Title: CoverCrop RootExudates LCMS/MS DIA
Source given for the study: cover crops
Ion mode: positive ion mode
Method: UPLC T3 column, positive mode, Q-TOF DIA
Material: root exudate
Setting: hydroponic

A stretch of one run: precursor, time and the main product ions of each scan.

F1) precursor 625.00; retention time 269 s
<pre>
91.0544 / 22
105.0700 / 14
112.1124 / 34
115.0544 / 19
118.0656 / 24
128.0620 / 25
130.0649 / 28
157.0758 / 31
171.0806 / 20
208.1328 / 18
239.1550 / 13
273.1676 / 79
274.1714 / 13
311.1848 / 21
421.2413 / 75
422.2442 / 15
435.2199 / 44
449.3096 / 41
486.2700 / 14
569.2786 / 50
613.3406 / 100
614.3441 / 28
</pre>

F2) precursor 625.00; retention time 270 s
<pre>
91.0545 / 13
112.1126 / 21
115.0542 / 13
118.0653 / 16
128.0624 / 19
130.0653 / 19
152.0627 / 9
156.0773 / 9
157.0754 / 20
171.0810 / 17
208.1327 / 11
239.1549 / 9
273.1679 / 52
311.1836 / 11
421.2412 / 58
422.2448 / 12
435.2207 / 32
449.3091 / 13
486.2703 / 9
569.2784 / 21
613.3408 / 100
614.3443 / 27
</pre>

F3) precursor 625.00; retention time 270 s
<pre>
91.0543 / 10
105.0701 / 7
112.1124 / 13
115.0542 / 10
118.0652 / 10
128.0620 / 15
130.0653 / 12
133.0858 / 7
157.0750 / 12
171.0806 / 13
172.1325 / 7
208.1330 / 9
273.1674 / 42
311.1833 / 8
314.2330 / 7
421.2407 / 45
422.2448 / 9
435.2202 / 25
450.2468 / 7
569.2775 / 8
613.3407 / 100
614.3441 / 28
</pre>

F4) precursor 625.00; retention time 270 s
<pre>
91.0543 / 9
105.0702 / 6
112.1124 / 9
115.0543 / 9
128.0620 / 10
130.0654 / 8
133.0870 / 6
157.0755 / 7
171.0812 / 10
172.1329 / 7
208.1332 / 8
273.1682 / 37
311.1840 / 6
314.2330 / 7
421.2411 / 33
422.2447 / 6
435.2209 / 19
450.2458 / 7
588.4111 / 6
613.3408 / 100
614.3447 / 27
615.3466 / 6
</pre>

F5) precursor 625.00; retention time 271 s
<pre>
91.0545 / 8
105.0701 / 5
112.1124 / 6
115.0544 / 8
128.0619 / 8
133.0883 / 7
154.1228 / 5
171.0813 / 6
172.1333 / 10
208.1322 / 7
254.2124 / 7
273.1680 / 34
314.2326 / 9
421.2411 / 29
422.2443 / 5
435.2205 / 14
486.2703 / 5
588.4101 / 6
591.3588 / 5
613.3405 / 100
614.3444 / 27
615.3467 / 6
</pre>

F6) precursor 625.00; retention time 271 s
<pre>
91.0543 / 7
105.0703 / 5
112.1122 / 5
115.0541 / 6
128.0616 / 6
133.0883 / 7
154.1226 / 6
172.1329 / 12
208.1317 / 6
254.2112 / 8
273.1675 / 35
274.1709 / 5
311.1833 / 5
314.2325 / 11
378.1842 / 6
409.1476 / 5
421.2403 / 25
435.2201 / 10
591.3584 / 5
613.3397 / 100
614.3438 / 26
615.3453 / 6
</pre>

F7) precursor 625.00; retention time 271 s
<pre>
91.0542 / 6
105.0704 / 4
112.1125 / 4
115.0540 / 5
133.0860 / 5
135.0817 / 4
154.1227 / 4
172.1328 / 8
208.1316 / 4
254.2115 / 6
273.1678 / 31
274.1722 / 4
314.2327 / 8
378.1853 / 5
409.1474 / 5
421.2406 / 15
435.2201 / 5
449.3098 / 4
591.3591 / 5
613.3401 / 100
614.3435 / 27
615.3452 / 6
</pre>

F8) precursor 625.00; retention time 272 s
<pre>
91.0541 / 4
133.0871 / 6
135.0811 / 3
254.2120 / 3
273.1679 / 19
314.2324 / 3
409.1476 / 3
421.2409 / 5
449.3097 / 4
591.3591 / 5
608.3843 / 3
613.3405 / 100
613.5907 / 3
614.3444 / 27
615.3458 / 6
</pre>

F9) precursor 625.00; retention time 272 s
<pre>
133.0872 / 6
273.1680 / 13
449.3099 / 5
591.3594 / 5
608.3858 / 3
613.3405 / 100
613.5909 / 4
614.3442 / 27
615.3459 / 6
</pre>

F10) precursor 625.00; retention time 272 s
<pre>
91.0545 / 3
133.0870 / 6
135.0810 / 4
273.1678 / 13
299.1028 / 3
409.1475 / 3
449.3091 / 7
591.3589 / 5
608.3857 / 3
613.3403 / 100
613.5907 / 3
614.3442 / 27
615.3457 / 6
</pre>

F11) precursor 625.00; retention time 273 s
<pre>
91.0542 / 6
105.0699 / 4
112.1121 / 4
114.0917 / 5
115.0536 / 4
128.0621 / 3
133.0874 / 7
135.0808 / 7
156.1015 / 7
249.1096 / 3
273.1674 / 15
299.1033 / 9
311.1833 / 4
334.2018 / 4
337.2094 / 4
381.1817 / 6
409.1467 / 6
449.3090 / 14
591.3586 / 5
613.3398 / 100
614.3438 / 28
615.3453 / 6
</pre>

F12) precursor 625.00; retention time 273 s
<pre>
91.0544 / 13
105.0701 / 10
112.1123 / 8
114.0916 / 14
115.0543 / 11
121.0295 / 9
128.0631 / 9
133.0885 / 10
135.0810 / 22
156.1016 / 21
205.0813 / 9
273.1679 / 27
299.1033 / 20
311.1839 / 10
334.2029 / 11
337.2091 / 13
351.1840 / 8
381.1817 / 14
409.1476 / 20
449.3092 / 36
613.3405 / 100
614.3436 / 27
</pre>

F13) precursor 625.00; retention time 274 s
<pre>
91.0543 / 33
100.1123 / 24
105.0701 / 28
114.0915 / 44
115.0539 / 28
121.0291 / 25
128.0624 / 23
135.0810 / 55
156.1014 / 55
205.0807 / 29
273.1682 / 65
299.1032 / 33
307.1617 / 29
334.2016 / 28
337.2103 / 52
381.1822 / 27
409.1473 / 77
436.2770 / 25
449.3093 / 100
450.3114 / 25
613.3391 / 92
614.3428 / 24
</pre>

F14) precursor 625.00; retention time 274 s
<pre>
91.0545 / 30
100.1121 / 23
105.0697 / 23
112.1122 / 18
114.0915 / 41
115.0547 / 28
121.0288 / 32
128.0630 / 22
135.0811 / 42
156.1014 / 36
205.0804 / 23
273.1680 / 59
307.1622 / 34
311.1838 / 18
337.2103 / 58
409.1465 / 86
412.2661 / 22
436.2768 / 24
449.3093 / 100
450.3115 / 24
523.2722 / 23
613.3370 / 23
</pre>

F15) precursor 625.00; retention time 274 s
<pre>
91.0543 / 21
100.1121 / 17
105.0698 / 17
114.0914 / 26
115.0547 / 18
121.0288 / 34
128.0620 / 15
135.0808 / 22
156.1020 / 14
189.0915 / 13
196.1338 / 13
273.1682 / 45
307.1627 / 27
311.1845 / 13
337.2104 / 33
409.1474 / 53
412.2675 / 14
436.2769 / 17
449.3097 / 100
450.3126 / 23
523.2726 / 16
621.3836 / 14
</pre>

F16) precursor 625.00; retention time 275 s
<pre>
91.0542 / 15
100.1124 / 14
105.0704 / 12
114.0917 / 15
115.0549 / 14
121.0286 / 41
128.0616 / 12
130.0522 / 11
135.0816 / 15
161.0967 / 11
166.1232 / 11
171.0811 / 11
189.0909 / 14
273.1679 / 34
307.1626 / 24
337.2096 / 15
409.1473 / 22
449.3091 / 100
450.3117 / 23
465.2685 / 10
523.2722 / 12
621.3819 / 17
</pre>

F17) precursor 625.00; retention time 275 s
<pre>
91.0544 / 15
100.1124 / 15
105.0700 / 11
114.0916 / 12
115.0543 / 15
121.0287 / 58
128.0623 / 16
130.0514 / 13
135.0807 / 13
161.0965 / 14
166.1225 / 12
171.0813 / 16
189.0915 / 20
273.1682 / 28
307.1627 / 29
409.1473 / 12
449.3096 / 100
450.3118 / 22
465.2682 / 17
479.2465 / 12
523.2724 / 13
621.3832 / 25
</pre>

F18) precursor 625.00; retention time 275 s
<pre>
91.0543 / 22
100.1121 / 21
115.0543 / 22
121.0285 / 100
128.0624 / 25
130.0523 / 24
135.0811 / 20
161.0959 / 25
166.1229 / 17
171.0807 / 26
189.0913 / 33
217.0862 / 19
273.1675 / 25
296.1480 / 18
307.1626 / 47
449.3091 / 99
450.3117 / 24
465.2673 / 26
479.2455 / 22
523.2717 / 18
613.3037 / 19
621.3828 / 40
</pre>

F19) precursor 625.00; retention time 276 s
<pre>
91.0544 / 19
100.1122 / 17
107.0495 / 13
115.0544 / 18
121.0286 / 100
128.0622 / 24
129.0687 / 13
135.0812 / 17
161.0961 / 23
166.1225 / 15
171.0812 / 27
189.0908 / 33
217.0862 / 17
228.0667 / 15
296.1481 / 15
307.1625 / 35
449.3093 / 46
465.2673 / 26
479.2465 / 22
523.2723 / 13
613.3035 / 22
621.3823 / 33
</pre>

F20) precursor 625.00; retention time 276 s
<pre>
91.0544 / 19
100.1120 / 12
105.0701 / 12
115.0542 / 19
121.0286 / 100
127.0534 / 13
128.0621 / 21
130.0525 / 12
135.0812 / 15
161.0965 / 25
171.0810 / 27
189.0913 / 34
217.0868 / 19
231.1017 / 13
259.0986 / 12
307.1620 / 24
378.1891 / 12
449.3089 / 18
465.2667 / 30
479.2455 / 23
613.3041 / 24
621.3829 / 27
</pre>

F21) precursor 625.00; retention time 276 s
<pre>
91.0545 / 19
105.0698 / 12
115.0544 / 18
121.0287 / 100
127.0536 / 13
128.0621 / 22
135.0809 / 15
156.0791 / 12
161.0964 / 25
171.0812 / 26
184.1334 / 12
186.0920 / 19
189.0913 / 36
217.0871 / 19
231.1019 / 13
307.1612 / 14
378.1882 / 18
465.2668 / 42
479.2458 / 26
509.2917 / 13
613.3041 / 30
621.3823 / 30
</pre>

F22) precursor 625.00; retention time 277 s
<pre>
91.0545 / 21
105.0704 / 13
115.0543 / 17
121.0287 / 100
127.0528 / 13
128.0621 / 22
135.0816 / 16
156.0793 / 15
161.0599 / 13
161.0963 / 25
171.0812 / 25
184.1337 / 14
186.0921 / 21
189.0915 / 34
200.0714 / 16
217.0867 / 18
378.1895 / 17
465.2666 / 53
479.2466 / 29
509.2930 / 12
613.3048 / 30
621.3832 / 36
</pre>

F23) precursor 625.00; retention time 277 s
<pre>
91.0546 / 24
115.0546 / 18
121.0288 / 100
127.0535 / 15
128.0620 / 23
135.0814 / 16
149.0237 / 15
156.0785 / 13
161.0601 / 17
161.0963 / 22
171.0812 / 26
186.0921 / 19
189.0914 / 34
200.0711 / 23
217.0868 / 20
355.1186 / 13
465.2672 / 53
479.2463 / 38
595.2370 / 13
613.3043 / 33
621.3833 / 51
622.3872 / 15
</pre>

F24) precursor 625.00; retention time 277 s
<pre>
91.0543 / 24
115.0545 / 17
121.0287 / 100
123.0446 / 13
127.0542 / 13
128.0619 / 22
135.0810 / 16
149.0237 / 17
156.0808 / 14
161.0601 / 22
161.0960 / 18
171.0812 / 26
172.0836 / 13
189.0913 / 32
200.0714 / 30
217.0869 / 19
448.2781 / 13
465.2668 / 41
479.2462 / 43
613.3041 / 30
621.3833 / 62
622.3862 / 19
</pre>

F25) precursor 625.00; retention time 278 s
<pre>
91.0544 / 23
115.0542 / 16
121.0287 / 100
123.0442 / 14
127.0532 / 12
128.0621 / 22
135.0807 / 14
142.1230 / 13
149.0236 / 17
161.0599 / 25
161.0958 / 17
171.0809 / 25
189.0913 / 32
200.0712 / 32
217.0869 / 20
231.1019 / 12
448.2772 / 12
465.2666 / 32
479.2464 / 40
613.3046 / 28
621.3831 / 54
622.3859 / 17
</pre>

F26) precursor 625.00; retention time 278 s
<pre>
91.0543 / 20
115.0544 / 15
121.0286 / 100
123.0441 / 13
127.0533 / 12
128.0621 / 20
135.0809 / 12
142.1231 / 12
149.0238 / 14
157.0659 / 12
161.0599 / 23
161.0959 / 17
171.0808 / 28
189.0911 / 33
200.0710 / 28
217.0865 / 19
231.1019 / 13
465.2667 / 30
479.2462 / 29
613.3044 / 24
621.3830 / 39
622.3857 / 12
</pre>

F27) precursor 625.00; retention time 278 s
<pre>
91.0544 / 17
115.0544 / 14
121.0284 / 100
123.0445 / 14
127.0540 / 11
128.0621 / 20
135.0810 / 12
149.0238 / 12
157.0658 / 12
161.0598 / 22
161.0959 / 17
171.0810 / 29
189.0913 / 34
200.0712 / 22
217.0863 / 20
231.1022 / 12
259.0978 / 11
299.0893 / 13
465.2667 / 30
479.2465 / 18
613.3036 / 19
621.3829 / 29
</pre>

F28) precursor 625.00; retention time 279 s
<pre>
91.0546 / 17
115.0545 / 12
121.0287 / 100
123.0446 / 14
127.0533 / 11
128.0620 / 19
142.1230 / 11
149.0241 / 11
157.0658 / 12
161.0601 / 22
161.0962 / 17
171.0808 / 28
189.0915 / 33
200.0713 / 19
217.0865 / 19
231.1021 / 13
259.0976 / 11
299.0896 / 13
465.2671 / 31
479.2469 / 15
613.3046 / 16
621.3835 / 30
</pre>

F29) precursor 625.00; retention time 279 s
<pre>
91.0545 / 21
115.0545 / 15
121.0287 / 100
123.0443 / 14
128.0618 / 20
135.0806 / 12
142.1229 / 14
149.0237 / 18
161.0600 / 28
161.0959 / 16
171.0808 / 27
189.0912 / 31
200.0712 / 25
217.0868 / 19
231.1025 / 13
299.0901 / 12
305.1002 / 12
465.2666 / 33
479.2467 / 16
613.3039 / 12
621.3831 / 40
622.3867 / 12
</pre>

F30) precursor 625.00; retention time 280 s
<pre>
91.0546 / 33
112.1124 / 15
115.0547 / 18
121.0286 / 100
123.0447 / 18
127.0529 / 14
128.0620 / 23
135.0809 / 15
142.1229 / 18
149.0238 / 39
161.0600 / 44
161.0957 / 17
171.0808 / 27
189.0914 / 33
200.0709 / 46
217.0873 / 20
231.1029 / 13
305.1000 / 25
465.2671 / 49
479.2465 / 23
621.3837 / 64
622.3864 / 20
</pre>

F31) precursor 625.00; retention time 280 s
<pre>
91.0543 / 56
105.0704 / 18
112.1123 / 27
115.0543 / 24
121.0288 / 88
123.0444 / 23
128.0624 / 26
133.0876 / 29
135.0811 / 19
149.0237 / 71
161.0600 / 74
171.0810 / 24
178.0866 / 20
189.0912 / 26
200.0710 / 99
217.0880 / 17
305.0999 / 47
465.2668 / 100
466.2733 / 24
479.2462 / 44
621.3834 / 100
622.3861 / 32
</pre>

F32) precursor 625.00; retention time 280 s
<pre>
91.0544 / 45
105.0701 / 15
112.1121 / 25
115.0542 / 15
121.0287 / 29
123.0442 / 14
128.0623 / 14
133.0866 / 32
149.0239 / 51
161.0600 / 55
177.1111 / 15
178.0860 / 17
193.0501 / 16
200.0711 / 73
263.1261 / 15
305.0999 / 31
408.1056 / 14
465.2665 / 100
466.2705 / 23
479.2462 / 43
621.3830 / 68
622.3857 / 22
</pre>

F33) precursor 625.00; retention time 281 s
<pre>
91.0545 / 41
105.0704 / 13
112.1127 / 22
115.0545 / 13
121.0291 / 12
123.0448 / 15
133.0870 / 27
149.0237 / 32
161.0600 / 49
177.1107 / 15
178.0866 / 15
193.0502 / 16
200.0712 / 45
263.1269 / 14
305.0999 / 19
408.1066 / 12
465.2671 / 100
466.2714 / 23
479.2462 / 46
562.3947 / 13
621.3840 / 50
622.3864 / 15
</pre>

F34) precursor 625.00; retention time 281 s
<pre>
91.0545 / 46
105.0700 / 13
112.1122 / 19
123.0444 / 15
133.0874 / 19
149.0236 / 28
161.0600 / 66
177.1078 / 17
178.0869 / 20
193.0497 / 17
200.0703 / 30
224.1431 / 16
263.1265 / 12
305.0999 / 17
408.1063 / 16
465.2669 / 100
466.2704 / 21
479.2462 / 52
493.2282 / 12
562.3934 / 19
621.3829 / 54
622.3858 / 17
</pre>

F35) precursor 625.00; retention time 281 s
<pre>
91.0543 / 64
105.0701 / 15
112.1124 / 15
115.0543 / 14
133.0670 / 24
149.0233 / 30
161.0599 / 100
177.1045 / 17
178.0864 / 31
193.0497 / 21
200.0702 / 21
224.1437 / 21
258.1122 / 13
305.1001 / 17
408.1049 / 25
465.2670 / 97
466.2701 / 20
479.2462 / 58
493.2257 / 14
562.3935 / 34
621.3826 / 55
622.3859 / 16
</pre>

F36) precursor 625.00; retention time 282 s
<pre>
91.0544 / 55
105.0700 / 9
115.0543 / 9
133.0655 / 21
149.0234 / 24
161.0598 / 100
162.0637 / 12
177.1033 / 15
178.0863 / 29
193.0501 / 12
200.0701 / 15
224.1430 / 12
258.1124 / 11
305.1002 / 13
408.1054 / 25
465.2665 / 69
466.2694 / 15
479.2457 / 39
493.2268 / 11
562.3928 / 37
563.3956 / 10
621.3836 / 30
</pre>

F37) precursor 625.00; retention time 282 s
<pre>
91.0545 / 55
105.0702 / 9
114.0918 / 9
115.0544 / 9
119.0495 / 9
133.0656 / 21
149.0236 / 25
161.0600 / 100
162.0630 / 11
177.1021 / 13
178.0865 / 30
200.0706 / 19
258.1124 / 10
305.0999 / 15
408.1055 / 24
465.2670 / 71
466.2704 / 15
479.2463 / 33
493.2276 / 9
562.3940 / 38
563.3969 / 11
621.3840 / 14
</pre>

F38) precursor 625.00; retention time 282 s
<pre>
91.0544 / 59
105.0698 / 11
114.0917 / 13
115.0546 / 12
133.0655 / 22
135.0808 / 10
149.0236 / 37
161.0599 / 100
162.0633 / 10
177.1026 / 19
178.0869 / 30
200.0707 / 31
255.0654 / 11
258.1131 / 13
305.1006 / 23
365.1942 / 12
408.1062 / 25
465.2669 / 83
466.2707 / 19
479.2467 / 32
562.3935 / 40
563.3973 / 11
</pre>

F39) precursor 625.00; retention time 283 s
<pre>
91.0545 / 64
105.0701 / 16
114.0914 / 18
115.0544 / 16
128.0626 / 16
133.0656 / 24
149.0236 / 63
161.0601 / 100
177.1021 / 36
178.0877 / 31
200.0709 / 65
255.0659 / 25
258.1134 / 20
305.0999 / 37
317.1929 / 15
337.2094 / 19
365.1934 / 18
408.1057 / 22
465.2671 / 97
466.2694 / 22
479.2469 / 39
562.3937 / 43
</pre>

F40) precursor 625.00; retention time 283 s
<pre>
91.0543 / 57
95.0246 / 20
105.0701 / 21
114.0915 / 25
115.0539 / 21
128.0627 / 19
149.0237 / 86
156.0804 / 20
161.0601 / 71
177.1025 / 58
178.0874 / 24
195.1123 / 21
200.0709 / 100
255.0660 / 44
258.1131 / 29
305.0997 / 50
317.1942 / 23
337.2095 / 30
365.1949 / 25
465.2669 / 81
479.2462 / 38
562.3933 / 39
</pre>

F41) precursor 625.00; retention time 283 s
<pre>
91.0545 / 39
95.0243 / 16
114.0915 / 27
115.0546 / 17
128.0624 / 17
149.0236 / 72
156.0808 / 17
161.0599 / 37
177.1027 / 52
195.1126 / 19
200.0711 / 100
255.0660 / 48
258.1128 / 31
305.0999 / 43
317.1935 / 22
337.2096 / 35
340.1909 / 15
365.1945 / 23
453.1741 / 18
465.2667 / 37
479.2453 / 22
562.3934 / 28
</pre>

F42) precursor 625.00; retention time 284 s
<pre>
91.0543 / 29
105.0703 / 14
114.0919 / 26
115.0547 / 16
128.0623 / 15
149.0236 / 58
156.0804 / 17
161.0603 / 22
177.1022 / 34
184.1126 / 17
200.0709 / 100
200.1442 / 15
214.1234 / 15
255.0660 / 55
258.1136 / 38
305.1002 / 35
317.1938 / 19
337.2107 / 34
340.1907 / 19
365.1937 / 21
453.1730 / 19
562.3929 / 33
</pre>

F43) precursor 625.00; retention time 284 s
<pre>
91.0544 / 24
114.0919 / 21
128.0628 / 16
149.0239 / 43
156.0808 / 18
161.0601 / 14
177.1031 / 19
184.1131 / 27
185.1206 / 17
200.0713 / 100
200.1436 / 21
212.1435 / 15
214.1235 / 21
255.0661 / 53
258.1134 / 39
305.1002 / 24
317.1942 / 18
337.2112 / 27
340.1910 / 19
365.1947 / 20
453.1743 / 20
562.3939 / 44
</pre>

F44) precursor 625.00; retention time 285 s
<pre>
91.0545 / 18
114.0914 / 12
128.0617 / 12
149.0236 / 24
156.0807 / 17
184.1124 / 25
185.1199 / 16
200.0710 / 100
200.1434 / 21
201.0743 / 14
212.1436 / 14
214.1232 / 20
255.0659 / 39
258.1127 / 23
296.2011 / 12
305.1006 / 15
317.1939 / 13
337.2105 / 13
340.1904 / 13
365.1937 / 19
453.1731 / 16
562.3935 / 36
</pre>

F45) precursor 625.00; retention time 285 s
<pre>
91.0544 / 13
115.0548 / 9
126.1282 / 12
128.0627 / 10
149.0238 / 12
156.0808 / 13
184.1126 / 18
185.1201 / 10
200.0711 / 100
200.1434 / 15
201.0741 / 14
212.1430 / 11
214.1235 / 14
255.0663 / 22
258.1135 / 10
296.2014 / 9
317.1942 / 10
365.1946 / 16
391.1273 / 9
447.1634 / 9
453.1740 / 13
562.3940 / 25
</pre>

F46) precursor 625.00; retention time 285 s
<pre>
91.0544 / 12
115.0548 / 8
126.1279 / 15
128.0620 / 9
149.0236 / 9
156.0808 / 14
172.0761 / 7
184.1132 / 11
200.0712 / 100
200.1437 / 8
201.0744 / 13
212.1423 / 7
214.1240 / 8
255.0665 / 12
280.1920 / 7
317.1943 / 10
365.1941 / 15
391.1265 / 11
396.2290 / 8
453.1735 / 14
509.2938 / 9
562.3937 / 19
</pre>

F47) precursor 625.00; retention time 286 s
<pre>
91.0545 / 14
115.0550 / 8
120.0813 / 8
126.1280 / 22
128.0615 / 10
149.0237 / 10
154.0662 / 9
156.0803 / 16
191.0710 / 8
200.0709 / 100
201.0745 / 14
255.0667 / 11
280.1912 / 16
317.1939 / 12
321.1636 / 8
365.1938 / 17
391.1268 / 16
396.2284 / 12
453.1732 / 26
509.2932 / 13
523.2714 / 10
562.3928 / 19
</pre>

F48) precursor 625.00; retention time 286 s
<pre>
91.0545 / 21
110.0710 / 11
120.0815 / 13
126.1280 / 35
128.0620 / 11
149.0237 / 14
154.0655 / 11
156.0795 / 21
191.0717 / 12
200.0711 / 100
201.0739 / 12
262.1801 / 11
280.1914 / 30
317.1933 / 17
321.1635 / 12
365.1942 / 19
391.1269 / 24
396.2282 / 21
453.1736 / 45
509.2929 / 23
523.2725 / 18
562.3932 / 28
</pre>

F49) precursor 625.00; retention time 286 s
<pre>
91.0545 / 39
110.0713 / 24
120.0815 / 25
126.1278 / 57
149.0240 / 21
156.0787 / 38
161.0603 / 20
191.0711 / 23
200.0711 / 100
220.1702 / 18
255.0662 / 22
262.1807 / 19
280.1912 / 57
317.1934 / 25
321.1633 / 25
365.1940 / 26
391.1270 / 45
396.2261 / 41
453.1737 / 72
509.2937 / 60
523.2728 / 35
562.3931 / 53
</pre>

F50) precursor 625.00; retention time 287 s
<pre>
91.0544 / 61
110.0714 / 39
115.0547 / 28
120.0815 / 28
126.1278 / 68
133.0875 / 27
156.0779 / 57
161.0605 / 30
163.0762 / 27
191.0710 / 30
200.0711 / 67
255.0658 / 74
280.1909 / 62
321.1634 / 45
365.1937 / 36
385.2196 / 29
391.1272 / 76
396.2282 / 49
453.1732 / 65
509.2930 / 100
523.2726 / 58
562.3936 / 85
</pre>

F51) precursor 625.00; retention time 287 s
<pre>
91.0544 / 34
110.0709 / 23
126.1280 / 25
156.0778 / 32
161.0609 / 18
181.0664 / 16
199.0765 / 23
200.0728 / 18
255.0657 / 100
256.0695 / 16
280.1905 / 17
321.1641 / 33
350.2106 / 18
365.1943 / 16
391.1270 / 54
396.2282 / 17
442.2352 / 19
453.1753 / 17
509.2939 / 52
523.2728 / 36
562.3939 / 56
563.3972 / 16
</pre>

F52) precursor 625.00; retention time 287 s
<pre>
91.0543 / 15
110.0710 / 11
128.0617 / 9
137.0232 / 14
156.0777 / 13
161.0602 / 9
181.0653 / 12
199.0760 / 22
212.1425 / 8
227.0721 / 12
255.0658 / 100
256.0691 / 16
321.1643 / 16
350.2103 / 8
365.1937 / 9
391.1268 / 35
442.2350 / 9
450.2939 / 9
509.2938 / 21
523.2727 / 21
562.3939 / 35
563.3967 / 11
</pre>

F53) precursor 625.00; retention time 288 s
<pre>
91.0543 / 11
110.0715 / 7
128.0615 / 8
133.0874 / 6
137.0239 / 16
153.0694 / 7
156.0775 / 8
181.0652 / 13
199.0757 / 23
212.1420 / 6
227.0717 / 12
237.0556 / 6
255.0656 / 100
256.0694 / 17
321.1637 / 7
365.1941 / 7
391.1268 / 25
450.2934 / 7
509.2930 / 13
523.2722 / 15
562.3939 / 32
563.3964 / 10
</pre>

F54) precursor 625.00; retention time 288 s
<pre>
91.0545 / 9
118.0654 / 6
128.0620 / 7
133.0876 / 7
137.0237 / 15
145.0753 / 6
152.0622 / 5
153.0697 / 7
181.0652 / 12
199.0757 / 23
227.0715 / 12
237.0553 / 5
253.0506 / 5
255.0656 / 100
256.0694 / 17
365.1943 / 7
391.1270 / 16
450.2943 / 6
509.2936 / 14
523.2728 / 13
562.3944 / 31
563.3972 / 9
</pre>

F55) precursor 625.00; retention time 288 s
<pre>
91.0545 / 9
118.0655 / 10
128.0623 / 6
133.0872 / 5
137.0237 / 17
145.0762 / 11
152.0623 / 6
153.0699 / 8
181.0651 / 13
199.0759 / 24
227.0715 / 13
237.0551 / 6
253.0503 / 6
255.0657 / 100
256.0692 / 17
365.1932 / 7
391.1270 / 8
450.2942 / 7
509.2934 / 15
523.2725 / 10
562.3943 / 25
563.3967 / 7
</pre>

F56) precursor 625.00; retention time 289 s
<pre>
91.0546 / 8
118.0654 / 12
123.0452 / 5
128.0625 / 6
137.0238 / 16
145.0763 / 15
152.0623 / 5
153.0700 / 7
181.0652 / 13
199.0759 / 24
227.0715 / 12
227.1545 / 8
237.0555 / 6
253.0503 / 6
255.0659 / 100
256.0694 / 17
365.1941 / 6
450.2938 / 7
509.2935 / 14
523.2725 / 8
562.3943 / 18
563.3973 / 5
</pre>

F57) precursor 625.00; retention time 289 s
<pre>
91.0545 / 7
118.0654 / 14
128.0632 / 6
137.0236 / 18
145.0762 / 17
152.0622 / 6
153.0697 / 8
156.0775 / 5
181.0651 / 15
199.0758 / 26
227.0708 / 13
227.1545 / 9
237.0554 / 7
253.0503 / 5
255.0659 / 100
256.0692 / 18
365.1938 / 5
450.2941 / 7
456.2489 / 4
509.2933 / 12
523.2731 / 6
562.3945 / 11
</pre>

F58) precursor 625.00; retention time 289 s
<pre>
91.0546 / 7
118.0655 / 16
128.0627 / 5
137.0237 / 18
145.0763 / 18
152.0622 / 6
153.0695 / 8
156.0775 / 5
181.0654 / 15
199.0758 / 26
209.2019 / 5
227.0711 / 13
227.1544 / 9
237.0556 / 7
255.0661 / 100
256.0693 / 19
365.1944 / 5
450.2939 / 8
456.2499 / 5
509.2936 / 12
523.2727 / 5
562.3937 / 7
</pre>

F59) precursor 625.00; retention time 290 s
<pre>
91.0545 / 7
118.0654 / 20
128.0625 / 5
137.0235 / 18
145.0762 / 23
152.0620 / 6
153.0698 / 7
156.0775 / 5
181.0654 / 14
199.0757 / 26
209.2013 / 6
227.0709 / 13
227.1544 / 12
237.0551 / 6
255.0659 / 100
256.0689 / 19
365.1937 / 6
450.2943 / 12
456.2494 / 5
509.2935 / 16
523.2733 / 5
562.3940 / 7
</pre>

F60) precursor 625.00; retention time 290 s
<pre>
91.0545 / 9
118.0654 / 31
137.0237 / 16
145.0761 / 38
153.0697 / 7
156.0777 / 6
165.0909 / 5
181.0654 / 13
199.0759 / 25
209.2017 / 9
227.0705 / 12
227.1544 / 19
237.0554 / 6
255.0658 / 100
256.0690 / 17
365.1942 / 8
450.2938 / 17
456.2496 / 8
509.2933 / 25
510.2967 / 6
523.2725 / 8
562.3938 / 9
</pre>
